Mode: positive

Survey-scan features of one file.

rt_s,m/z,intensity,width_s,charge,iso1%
555,419.229,3.2e1,15,-,-
555,195.910,3.0e0,5,-,-
556,112.517,1.1e1,4,-,-
556,199.987,8.3e0,4,-,-
556,101.010,5.0e0,6,-,-
556,241.880,1.8e1,3,-,-
556,242.886,7.1e0,3,-,-
556,106.076,4.1e0,3,-,-
556,101.510,4.1e0,6,-,-
557,139.991,2.5e1,5,-,-
557,115.967,1.8e1,7,-,-
557,112.958,1.5e1,9,-,-
557,130.005,9.1e0,3,-,-
557,137.965,4.1e0,4,-,-
558,244.005,2.0e0,4,-,-
558,149.035,2.0e0,5,-,-
559,199.993,1.0e1,5,-,-
559,144.989,4.1e0,8,-,-
559,100.071,2.0e0,4,-,-
560,113.019,1.0e1,3,-,-
560,149.952,9.1e0,4,-,-
561,117.952,1.2e1,5,-,-
561,114.970,1.1e1,7,-,-
561,253.913,5.1e0,4,-,-
561,358.794,4.1e0,4,-,-
562,241.891,1.8e1,4,-,-
562,112.963,1.9e1,3,-,-
562,145.935,1.7e1,6,-,-
563,154.991,1.9e1,3,-,-
563,101.071,7.1e0,3,-,-
564,112.519,9.1e0,5,-,-
564,139.025,4.1e0,6,-,-
564,100.509,2.4e1,8,-,-
564,101.510,4.1e0,4,-,-
564,259.888,4.1e0,4,-,-
564,114.012,3.0e0,6,-,-
565,303.892,1.2e1,3,-,-
565,142.987,7.9e0,6,-,-
566,241.888,2.2e1,7,-,-
566,145.932,1.5e1,6,-,-
566,112.956,1.4e1,4,-,-
566,117.932,1.0e1,4,-,-
567,187.960,7.1e0,5,-,-
567,101.507,5.1e0,3,-,-
568,184.983,2.5e1,4,-,-
568,100.511,2.7e1,9,-,-
568,111.520,2.2e1,19,-,-
568,115.964,2.1e1,15,-,-
568,158.003,2.0e1,3,-,-
568,143.963,1.8e1,5,-,-
568,149.021,6.4e0,4,-,-
569,243.879,8.1e0,3,-,-
569,100.010,1.1e1,3,-,-
569,126.959,9.1e0,2,-,-
569,236.935,7.1e0,5,-,-
569,144.978,6.5e0,5,-,-
570,139.989,2.1e1,7,-,-
570,111.984,2.1e1,4,-,-
570,114.976,8.6e0,3,-,-
571,100.962,4.1e0,4,-,-
572,258.882,1.1e1,5,-,-
573,145.936,1.4e1,6,-,-
573,112.959,1.3e1,3,-,-
574,182.979,2.4e1,5,-,-
574,241.886,2.2e1,6,-,-
574,154.987,1.7e1,5,-,-
575,143.957,1.5e1,6,-,-
575,146.978,6.1e0,4,-,-
575,143.040,3.0e0,4,-,-
576,139.985,2.0e1,9,-,-
576,124.960,7.1e0,3,-,-
577,303.888,1.2e1,7,-,-
577,147.962,8.1e0,7,-,-
577,102.030,7.1e0,4,-,-
578,100.511,2.8e1,7,-,-
578,139.992,2.3e1,6,-,-
578,113.018,1.0e1,5,-,-
578,101.067,6.1e0,6,-,-
578,153.010,2.0e0,4,-,-
579,154.991,1.9e1,3,1,16
579,158.000,1.5e1,6,-,-
579,117.957,1.1e1,8,-,-
579,259.887,4.1e0,5,-,-
579,129.958,3.0e0,6,-,-
580,112.958,1.2e1,5,-,-
581,100.511,2.8e1,7,-,-
581,171.991,1.4e1,4,-,-
581,112.518,1.4e1,7,-,-
581,101.071,1.1e1,3,-,-
582,126.959,6.1e0,8,-,-
582,111.518,1.9e1,6,-,-
582,140.955,6.1e0,7,-,-
582,127.963,4.1e0,4,-,-
582,273.160,3.0e0,5,-,-
584,140.996,1.5e1,7,-,-
584,100.009,1.3e1,4,-,-
584,282.921,3.0e0,5,-,-
585,204.971,6.1e0,3,-,-
585,167.990,3.0e0,4,-,-
585,111.522,1.4e1,2,-,-
585,160.967,4.1e0,6,-,-
586,258.890,1.3e1,2,-,-
586,306.900,3.0e0,2,-,-
587,100.959,4.3e0,4,-,-
587,172.987,3.0e0,4,-,-
587,101.042,3.0e0,4,-,-
587,114.968,1.5e1,12,-,-
587,183.998,3.0e0,4,-,-
587,630.736,2.0e0,4,-,-
588,370.824,3.0e0,4,-,-
588,158.003,1.5e1,4,-,-
588,112.955,1.4e1,4,-,-
589,272.891,4.1e0,5,-,-
589,169.981,1.8e1,5,-,-
589,144.992,9.1e0,5,-,-
590,130.007,8.1e0,9,-,-
590,111.983,1.9e1,11,-,-
591,115.965,2.0e1,15,-,-
591,140.955,8.3e0,4,-,-
592,184.986,2.6e1,10,-,-
592,113.012,1.1e1,4,-,-
592,117.957,8.3e0,6,-,-
592,101.507,5.1e0,9,-,-
593,158.006,1.7e1,5,-,-
593,258.890,1.5e1,4,-,-
593,176.979,6.1e0,5,-,-
593,101.008,5.1e0,4,-,-
593,204.986,3.0e0,4,-,-
594,262.874,3.0e0,5,-,-
595,112.514,1.1e1,4,-,-
595,124.959,5.1e0,7,-,-
595,119.087,3.0e0,4,-,-
595,169.976,1.5e1,4,-,-
595,171.161,6.1e0,3,-,-
595,114.074,5.1e0,5,-,-
596,183.075,7.1e0,4,-,-
597,171.995,1.7e1,6,-,-
597,115.968,1.6e1,5,-,-
598,102.131,6.1e0,3,-,-
598,360.802,3.0e0,4,-,-
598,460.264,1.2e1,7,-,-
598,113.018,1.0e1,4,-,-
598,117.932,5.1e0,3,-,-
598,111.618,3.0e0,5,-,-
599,446.261,1.8e1,6,-,-
599,102.032,7.1e0,8,-,-
600,101.504,6.1e0,3,-,-
600,130.001,8.1e0,4,-,-
600,125.972,5.1e0,7,-,-
600,138.956,3.0e0,5,-,-
600,116.976,2.0e0,5,-,-
601,158.003,1.5e1,3,-,-
601,183.088,8.1e0,4,-,-
602,111.520,2.0e1,22,-,-
602,113.014,1.5e1,5,-,-
602,447.244,3.0e0,5,-,-
602,159.960,1.7e1,5,-,-
602,167.974,4.1e0,6,-,-
603,415.217,1.5e1,7,-,-
603,141.002,8.1e0,4,-,-
603,114.025,2.0e0,5,-,-
604,143.960,2.1e1,5,-,-
604,112.519,1.6e1,21,-,-
604,100.956,4.4e0,8,-,-
604,241.884,1.8e1,3,-,-
604,112.956,1.1e1,4,-,-
604,460.255,8.0e0,5,-,-
605,139.989,2.9e1,17,-,-
605,611.674,2.0e0,6,-,-
606,297.077,3.0e0,3,-,-
606,130.008,1.2e1,5,-,-
606,110.521,5.1e0,6,-,-
606,213.885,4.1e0,5,-,-
607,178.988,2.0e0,4,-,-
608,100.011,9.1e0,9,-,-
608,126.953,5.1e0,4,-,-
608,176.974,7.1e0,4,-,-
610,694.400,2.3e1,3,-,-
610,282.909,4.1e0,7,-,-
610,497.317,2.0e1,4,-,-
610,111.985,1.7e1,7,-,-
610,199.997,8.1e0,3,-,-
611,184.981,2.4e1,5,-,-
611,367.145,1.5e1,4,-,-
611,335.257,8.1e0,3,-,-
611,110.019,3.5e1,15,-,-
611,140.992,1.2e1,3,-,-
611,677.379,7.1e0,5,-,-
611,272.891,2.0e0,6,-,-
612,730.296,2.4e1,4,-,-
612,169.976,1.7e1,3,-,-
612,261.227,1.5e1,3,-,-
612,460.266,1.4e1,4,-,-
613,366.146,1.8e1,7,-,-
613,111.979,1.5e1,6,-,-
613,415.219,1.5e1,5,-,-
613,171.990,1.2e1,4,-,-
613,321.912,3.0e0,3,-,-
613,129.962,3.0e0,3,-,-
614,497.304,2.6e1,7,-,-
614,368.649,5.1e0,4,-,-
614,102.035,3.5e0,6,-,-
615,140.989,1.6e1,6,-,-
615,101.068,1.1e1,4,-,-
615,126.956,8.1e0,3,-,-
615,694.390,2.1e1,5,-,-
615,101.011,7.1e0,6,-,-
615,113.018,7.1e0,5,-,-
615,142.957,5.2e0,4,-,-
616,696.360,3.0e0,5,-,-
616,178.969,2.0e0,4,-,-
616,139.985,2.7e1,4,-,-
616,112.957,1.5e1,8,-,-
616,172.972,3.0e0,4,-,-
617,704.245,2.0e0,6,-,-
618,115.965,2.4e1,14,-,-
618,700.336,8.1e0,3,-,-
618,303.879,9.2e0,5,-,-
618,274.875,6.1e0,4,-,-
618,149.043,5.1e0,4,-,-
619,139.990,2.7e1,6,-,-
619,353.269,2.6e1,5,-,-
620,199.984,7.1e0,3,-,-
621,157.998,1.5e1,4,-,-
621,100.953,3.0e0,3,-,-
621,113.513,2.0e0,4,-,-
621,519.328,3.5e1,5,-,-
621,476.271,2.5e1,4,-,-
622,487.239,6.1e0,4,-,-
623,492.272,6.1e0,4,-,-
623,117.959,1.0e1,8,-,-
623,101.507,7.1e0,6,-,-
623,102.134,5.1e0,5,-,-
624,112.964,1.2e1,4,-,-
625,519.337,3.3e1,4,-,-
625,187.961,7.1e0,5,-,-
625,779.291,3.0e0,3,-,-
626,140.998,1.2e1,5,-,-
626,146.984,3.0e0,7,-,-
626,165.991,9.1e0,5,-,-
627,519.322,3.4e1,3,-,-
627,367.143,2.5e1,4,-,-
627,695.400,2.3e1,3,-,-
627,143.955,1.9e1,5,-,-
627,110.520,8.1e0,4,-,-
627,114.972,7.3e0,5,-,-
627,101.072,7.1e0,11,-,-
628,145.947,1.1e1,3,-,-
628,159.964,1.1e1,5,-,-
629,115.969,1.8e1,5,-,-
630,101.067,7.6e0,6,-,-
630,124.961,4.1e0,6,-,-
630,659.372,2.3e1,9,-,-
630,368.653,8.1e0,5,-,-
630,114.965,8.1e0,5,-,-
630,157.029,3.0e0,5,-,-
631,111.519,2.0e1,25,-,-
632,143.963,2.0e1,5,-,-
632,111.979,1.7e1,7,-,-
632,130.010,7.1e0,3,-,-
632,143.959,2.0e1,6,-,-
632,695.405,1.7e1,7,-,-
632,595.281,1.0e1,3,-,-
632,101.510,4.9e0,5,-,-
633,113.015,1.7e1,6,-,-
633,126.965,7.1e0,2,-,-
633,181.124,7.1e0,4,-,-
634,477.275,2.8e1,4,-,-
634,111.984,1.5e1,6,-,-
634,158.008,1.0e1,6,-,-
634,112.963,1.3e1,5,-,-
634,468.307,4.1e0,3,-,-
634,540.309,4.1e0,5,-,-
635,144.982,8.9e0,4,-,-
635,520.304,2.3e1,6,-,-
635,304.888,4.1e0,4,-,-
636,158.004,1.7e1,5,-,-
636,101.010,7.9e0,3,-,-
636,618.232,4.1e0,6,-,-
636,139.991,3.3e1,17,-,-
636,223.989,5.1e0,3,-,-
637,110.018,3.7e1,49,-,-
637,142.991,8.7e0,3,-,-
637,182.186,3.0e0,5,-,-
637,109.518,3.0e0,8,-,-
637,115.965,2.4e1,12,-,-
637,154.984,2.1e1,3,-,-
638,284.904,5.9e0,3,-,-
638,143.957,2.0e1,8,-,-
638,159.963,1.3e1,4,-,-
638,144.977,5.1e0,5,-,-
638,201.013,3.0e0,3,-,-
639,730.272,2.8e1,5,-,-
639,100.013,1.1e1,11,-,-
639,117.956,7.1e0,6,-,-
639,117.932,6.1e0,7,-,-
640,201.013,3.0e0,3,-,-
640,112.058,3.0e0,4,-,-
640,700.359,8.1e0,4,-,-
640,125.974,6.1e0,3,-,-
641,128.952,3.7e1,42,-,-
641,171.998,8.0e0,7,-,-
642,287.615,3.0e0,4,-,-
642,337.271,3.0e0,5,-,-
642,167.983,2.0e0,6,-,-
643,125.960,4.0e0,4,-,-
643,102.132,3.0e0,5,-,-
643,309.230,3.0e0,3,-,-
643,354.275,2.0e1,3,-,-
643,498.312,3.0e0,5,-,-
644,730.285,2.9e1,6,-,-
644,572.276,2.0e0,3,-,-
644,111.984,1.6e1,7,-,-
644,261.223,9.0e0,4,-,-
645,139.989,3.2e1,6,-,-
645,113.017,1.8e1,4,-,-
645,159.967,1.2e1,8,-,-
645,701.316,4.1e0,9,-,-
645,102.085,5.1e0,4,-,-
645,306.905,3.0e0,4,-,-
645,102.499,2.0e0,3,-,-
646,169.978,1.2e1,8,-,-
647,699.356,2.3e1,6,-,-
647,115.963,2.1e1,4,-,-
647,731.295,1.6e1,4,-,-
647,100.014,1.2e1,4,-,-
647,111.911,2.0e0,4,-,-
647,695.391,1.7e1,5,-,-
647,183.972,4.1e0,2,-,-
648,694.402,2.8e1,2,-,-
648,154.987,2.0e1,3,-,-
648,595.299,1.2e1,3,-,-
649,101.507,6.6e0,6,-,-
649,701.316,4.1e0,9,-,-
649,780.523,2.0e0,5,-,-
649,278.223,3.3e1,9,-,-
649,184.983,2.5e1,9,-,-
649,241.887,1.8e1,5,-,-
650,113.016,1.6e1,13,-,-
650,100.010,8.1e0,4,-,-
650,176.980,3.0e0,4,-,-
651,330.132,3.3e0,5,-,-
651,143.960,1.7e1,2,-,-
651,137.966,4.1e0,4,-,-
651,176.969,4.1e0,4,-,-
651,166.955,3.0e0,3,-,-
652,169.974,1.0e1,4,-,-
652,110.519,6.1e0,4,-,-
652,146.987,5.1e0,5,-,-
652,187.582,3.0e0,4,-,-
652,577.274,1.3e1,4,-,-
652,142.967,8.7e0,4,-,-
654,101.013,5.1e0,8,-,-
654,109.019,3.0e0,5,-,-
655,100.508,3.7e1,38,-,-
655,156.987,1.7e1,5,-,-
655,520.433,2.0e0,3,-,-
656,139.986,3.0e1,8,-,-
656,354.266,2.0e0,5,-,-
656,519.326,3.8e1,4,-,-
656,241.889,2.1e1,6,-,-
656,488.246,6.1e0,5,-,-
656,101.504,6.1e0,6,-,-
657,101.075,1.2e1,7,-,-
657,109.521,3.0e0,4,-,-
658,111.982,1.5e1,7,-,-
658,130.006,9.1e0,5,-,-
658,559.151,7.1e0,6,-,-
658,595.281,5.1e0,3,-,-
658,111.114,3.7e0,3,-,-
659,505.247,2.4e1,7,-,-
660,334.244,1.9e1,4,-,-
660,169.980,1.3e1,9,-,-
660,117.969,8.5e0,6,-,-
660,119.962,3.0e0,5,-,-
660,187.136,2.0e0,5,-,-
660,243.889,8.1e0,12,-,-
661,140.994,1.9e1,9,-,-
661,165.985,1.1e1,4,-,-
661,144.983,1.1e1,4,-,-
661,161.969,5.1e0,3,-,-
661,159.966,1.5e1,5,-,-
661,142.987,1.4e1,4,-,-
661,187.978,3.0e0,3,-,-
662,114.078,4.1e0,6,-,-
663,559.165,6.1e0,4,-,-
664,112.517,1.6e1,5,-,-
664,100.014,1.4e1,3,-,-
664,223.992,9.9e0,5,-,-
664,149.016,4.1e0,3,-,-
664,301.148,2.0e0,5,-,-
664,101.009,6.1e0,5,-,-
665,130.965,2.7e1,10,-,-
665,101.074,1.3e1,4,-,-
665,643.078,3.0e0,3,-,-
665,103.956,3.0e0,7,-,-
665,286.898,4.1e0,3,-,-
666,337.272,9.1e0,6,-,-
666,500.273,2.0e0,4,-,-
666,637.190,1.0e1,5,-,-
